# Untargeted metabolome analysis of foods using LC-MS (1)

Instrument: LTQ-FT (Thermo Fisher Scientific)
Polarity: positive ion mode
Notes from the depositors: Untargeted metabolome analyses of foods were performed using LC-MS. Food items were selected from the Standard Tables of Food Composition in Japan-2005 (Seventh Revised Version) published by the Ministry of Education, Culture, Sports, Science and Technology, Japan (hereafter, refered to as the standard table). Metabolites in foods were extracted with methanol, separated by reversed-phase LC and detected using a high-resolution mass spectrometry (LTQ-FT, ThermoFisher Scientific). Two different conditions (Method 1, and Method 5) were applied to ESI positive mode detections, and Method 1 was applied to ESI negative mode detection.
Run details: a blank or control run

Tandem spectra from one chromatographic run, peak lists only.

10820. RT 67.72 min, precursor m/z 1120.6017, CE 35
790.0934:999

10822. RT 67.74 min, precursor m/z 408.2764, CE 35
253.1194:149
285.2948:142
318.9427:197
320.3860:121
337.2210:247
359.3863:388
373.0470:221
389.7762:205
390.3842:999
391.2398:568

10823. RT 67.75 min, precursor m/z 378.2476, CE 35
128.9115:181
167.0624:195
189.1773:187
216.8538:160
319.2892:205
341.1647:200
342.7694:751
357.3551:252
359.9698:784
361.0275:999

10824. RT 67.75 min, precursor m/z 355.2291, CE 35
154.9658:20
165.0381:21
233.0878:36
273.1874:25
313.2337:35
313.9135:388
331.1744:57
331.8663:41
337.1987:999

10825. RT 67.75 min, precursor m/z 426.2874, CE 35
175.1688:95
199.0507:469
227.0983:539
338.1310:311
349.2120:151
380.1808:96
390.1303:322
394.1824:700
407.5028:267
416.9032:999

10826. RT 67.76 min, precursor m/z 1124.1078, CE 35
879.1619:644
1025.9617:999
1052.7274:880

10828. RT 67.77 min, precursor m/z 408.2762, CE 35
119.0851:128
130.9304:113
243.0205:127
254.0432:126
257.1058:149
364.0502:175
372.1375:159
372.9489:129
390.0902:999
390.9857:812

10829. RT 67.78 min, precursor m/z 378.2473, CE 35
122.8978:468
162.9008:249
178.9318:291
256.9140:195
290.1530:482
291.3024:510
342.7454:372
360.0765:999
361.2511:200
369.3957:583

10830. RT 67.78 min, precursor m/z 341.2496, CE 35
177.1031:38
245.1172:29
281.1223:41
305.1135:22
323.3136:999
325.2595:30
326.0690:25

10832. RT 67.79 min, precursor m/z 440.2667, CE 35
211.2650:201
273.1071:153
295.3494:142
391.1603:263
404.2417:485
405.0845:238
406.0382:149
409.4406:291
416.4487:146
422.1159:999

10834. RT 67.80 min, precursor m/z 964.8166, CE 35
259.1573:478
659.1400:121
729.0304:984
791.3777:732
794.6636:999
892.3338:171
929.0354:283

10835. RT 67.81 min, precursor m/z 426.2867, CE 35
192.9560:720
243.1414:453
271.1907:160
325.9726:521
373.3318:296
397.4508:556
398.1267:81
408.3718:999
409.3090:642

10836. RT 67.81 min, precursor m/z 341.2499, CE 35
135.1514:21
157.1271:25
170.9305:26
247.1000:66
268.8959:21
295.2310:47
305.3574:87
323.2960:999
324.3414:21
325.1386:33

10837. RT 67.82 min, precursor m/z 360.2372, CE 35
179.1625:85
249.2238:102
252.2334:110
256.9152:85
275.2341:149
289.3214:172
310.9866:227
324.7902:544
342.3014:999
343.1436:443

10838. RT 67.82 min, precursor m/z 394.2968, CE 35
157.0961:87
177.0689:71
179.9413:100
253.2700:74
291.2624:111
343.1957:70
353.2401:179
376.3440:305
377.3052:999
385.2667:524

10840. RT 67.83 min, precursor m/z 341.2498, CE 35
147.1128:22
172.9005:27
209.2399:22
245.2007:28
247.2818:43
281.3226:20
305.3160:40
323.3070:999
326.3901:26

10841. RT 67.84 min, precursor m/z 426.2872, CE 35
123.1247:150
187.1907:111
258.0756:146
319.2540:156
322.0613:124
369.9838:237
389.4434:228
408.2227:999
408.8490:144
417.2500:352

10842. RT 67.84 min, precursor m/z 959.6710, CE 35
625.3539:42
646.7907:130
680.5522:270
878.7114:152
912.9754:46
922.2693:100
940.3303:121
941.5081:999
942.7608:78

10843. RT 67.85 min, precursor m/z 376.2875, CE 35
113.0765:318
141.0970:387
174.8829:163
267.2624:184
287.1008:121
313.1562:179
327.2521:490
340.7284:883
358.2121:622
359.2503:999

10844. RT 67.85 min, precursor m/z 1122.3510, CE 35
766.1827:98
778.8521:110
790.3899:40
878.2449:234
879.3064:97
890.0179:188
891.0153:33
970.8889:85
990.1536:999
991.2518:162

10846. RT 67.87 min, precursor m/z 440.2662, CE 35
162.9490:161
185.2260:148
234.9525:226
297.6978:170
353.0171:135
370.1610:135
393.9280:140
399.2083:346
422.0120:999
423.4815:142

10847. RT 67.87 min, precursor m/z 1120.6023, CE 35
584.4681:87
651.4956:88
890.2130:598
1013.8809:572
1087.6145:999

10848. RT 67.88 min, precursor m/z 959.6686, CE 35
484.3010:999
758.5314:791

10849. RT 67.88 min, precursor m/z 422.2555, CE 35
177.0053:237
215.0328:240
277.0428:383
285.1123:319
311.3064:638
337.3028:466
381.1309:321
386.7954:750
404.0305:803
405.0273:999

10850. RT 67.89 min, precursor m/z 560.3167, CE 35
431.9048:190
542.6256:999
551.6008:539

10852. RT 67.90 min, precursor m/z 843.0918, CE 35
301.9871:492
499.3087:212
526.3240:184
740.3746:123
741.9863:143
796.0793:999

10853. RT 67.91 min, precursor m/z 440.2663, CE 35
222.9948:177
236.1180:229
241.2289:287
256.2979:317
258.1579:391
287.1940:187
301.9305:723
309.2296:999
338.3740:168
422.5188:986

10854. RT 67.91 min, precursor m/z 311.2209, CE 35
167.0604:57
215.0189:61
217.2153:58
247.1447:105
253.0954:118
267.2023:146
282.8880:56
288.0072:87
293.2259:999
299.0578:79

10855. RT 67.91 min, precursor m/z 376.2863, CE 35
275.7693:207
305.2229:142
313.2440:170
327.0525:179
340.1537:130
341.2171:999
357.7637:284
358.3662:304
359.1103:662
367.7615:175

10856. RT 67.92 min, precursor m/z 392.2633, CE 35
148.9614:734
150.0487:788
166.8060:646
170.8497:320
278.9848:832
280.0525:918
303.1322:641
351.2743:394
357.2548:318
374.3090:999

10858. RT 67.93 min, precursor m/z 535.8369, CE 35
281.0072:999
402.4546:771
410.9792:980
423.8815:673
424.6710:602
499.1831:632
516.9120:715
518.1244:520
518.7406:846
532.5280:793

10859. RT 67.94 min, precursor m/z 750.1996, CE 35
391.0847:488
602.9573:916
606.2418:286
654.0808:999
698.8839:698
704.1118:141
721.7821:238
732.9069:392
736.7160:440
743.5223:780

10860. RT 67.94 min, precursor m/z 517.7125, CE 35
255.1308:183
273.1942:698
385.1848:654
457.5135:729
476.3562:999
483.3129:488
488.8980:100
494.7615:594
499.5143:385
503.0377:874

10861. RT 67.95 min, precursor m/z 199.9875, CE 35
158.8844:999
182.0487:22

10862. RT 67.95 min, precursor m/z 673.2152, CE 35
482.1500:166
575.7852:425
631.2028:659
634.7659:712
637.4340:999
646.9910:927

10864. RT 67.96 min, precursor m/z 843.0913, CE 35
337.3784:205
482.4863:258
575.0647:999
718.6230:577
729.4075:904
784.3179:981
816.0604:957

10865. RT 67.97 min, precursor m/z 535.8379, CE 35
234.1866:456
378.0467:507
408.3578:490
425.8010:483
431.4761:94
443.2227:103
450.2428:460
474.8663:999
512.3849:635
518.3557:712

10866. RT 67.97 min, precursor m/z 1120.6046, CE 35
598.7233:112
778.3090:116
878.2814:54
878.9219:223
890.1892:555
990.2649:999
1045.6481:54
1059.8252:351
1098.2971:442

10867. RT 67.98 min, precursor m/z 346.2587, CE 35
177.1181:195
199.2503:237
211.2495:217
241.1456:929
253.2714:380
257.0982:492
293.3028:659
311.1146:669
328.1779:999
329.1412:963

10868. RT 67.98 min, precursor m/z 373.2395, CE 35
223.2646:88
261.2982:78
271.1793:107
279.2101:127
337.2841:120
338.3831:140
339.2666:122
345.3700:49
354.6506:167
355.2707:999

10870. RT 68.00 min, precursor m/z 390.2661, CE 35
137.0935:56
168.9163:79
314.2414:58
326.9565:72
337.4042:143
341.2694:813
349.8709:88
355.1913:999
359.1678:254
373.3302:213

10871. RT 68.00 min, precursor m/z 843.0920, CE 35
359.8828:375
530.5103:722
699.5186:362
769.0150:120
788.7576:334
816.3253:132
823.9509:432
834.0580:999

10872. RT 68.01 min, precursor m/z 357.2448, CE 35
227.1391:24
245.2559:22
315.8219:30
321.3665:78
339.2160:999

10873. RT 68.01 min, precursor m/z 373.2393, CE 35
146.1866:121
156.9891:454
282.9651:226
290.7769:125
302.1154:252
326.9315:213
337.3148:96
342.2798:130
354.2469:325
355.1971:999

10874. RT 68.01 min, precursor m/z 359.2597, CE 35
233.1938:46
251.1501:86
310.0469:21
313.0630:65
317.9086:36
323.2671:236
328.0798:31
341.2158:999
342.2114:85

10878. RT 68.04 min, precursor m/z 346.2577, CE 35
183.0129:307
205.0345:330
241.2781:336
269.0657:213
283.3383:181
293.1125:774
296.8674:176
310.8109:983
328.1270:999
329.0017:851

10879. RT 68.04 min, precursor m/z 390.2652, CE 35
191.0318:26
200.0757:28
303.2138:26
326.6586:28
337.4108:53
340.7802:42
341.3914:999
355.1830:541
358.7816:142
373.2475:285

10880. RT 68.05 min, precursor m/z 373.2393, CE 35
168.9100:63
227.0457:128
279.2640:95
281.2456:125
327.1703:56
332.1311:76
337.3835:115
346.3388:85
355.2770:999
356.0668:68

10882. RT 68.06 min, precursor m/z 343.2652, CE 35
214.2642:22
325.2870:999

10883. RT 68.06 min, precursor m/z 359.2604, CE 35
138.0634:49
212.8525:108
224.9921:138
251.2935:183
313.2604:32
317.9528:40
323.2159:625
340.0855:37
341.1307:999
341.8413:81

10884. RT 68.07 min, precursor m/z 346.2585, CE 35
186.8924:185
239.1165:483
247.2333:398
269.2168:188
275.1824:999
292.3140:194
293.1837:460
310.6838:446
311.3086:211
329.3103:269

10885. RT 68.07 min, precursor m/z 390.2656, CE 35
136.9775:147
183.0619:62
269.2620:43
302.0866:234
322.3564:92
349.0117:165
354.3777:22
355.1433:999
372.3384:554
372.9817:748

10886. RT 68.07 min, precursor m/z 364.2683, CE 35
113.0442:277
173.1938:256
214.7869:189
286.9814:510
314.9321:215
323.0443:310
327.8164:285
328.9799:568
333.2362:164
346.4168:999

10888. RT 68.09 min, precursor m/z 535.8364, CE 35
377.7319:505
393.6758:999
465.3278:444
475.2197:945
476.2532:399
493.2849:471
514.0150:639
517.7112:750
518.3731:837
534.0420:464

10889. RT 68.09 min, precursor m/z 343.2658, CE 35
307.2857:29
325.2546:999
326.2906:21

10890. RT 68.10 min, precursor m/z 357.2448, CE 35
149.9710:23
255.1442:29
269.9423:24
272.2211:64
309.3849:65
311.1922:24
315.9562:33
339.2402:999
339.9273:33

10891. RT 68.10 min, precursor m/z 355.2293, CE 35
295.2606:24
309.0503:29
313.7743:282
327.2128:20
331.0648:22
331.7143:59
337.2474:999

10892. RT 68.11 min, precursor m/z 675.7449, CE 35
253.1177:480
323.1151:369
334.2542:114
551.5656:999
570.5164:546
576.4886:127
583.6174:318
610.3179:667
668.0504:720

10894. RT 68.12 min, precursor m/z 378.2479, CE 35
127.1651:191
136.8696:147
213.0275:191
217.1466:139
288.8995:315
305.8750:178
319.2582:139
333.2327:155
359.9982:885
361.1358:999

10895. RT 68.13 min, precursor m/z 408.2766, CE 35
227.0132:270
241.2157:183
265.1027:230
285.2654:182
318.8216:151
337.3603:650
355.2214:192
373.1490:245
390.3969:999
391.4240:168
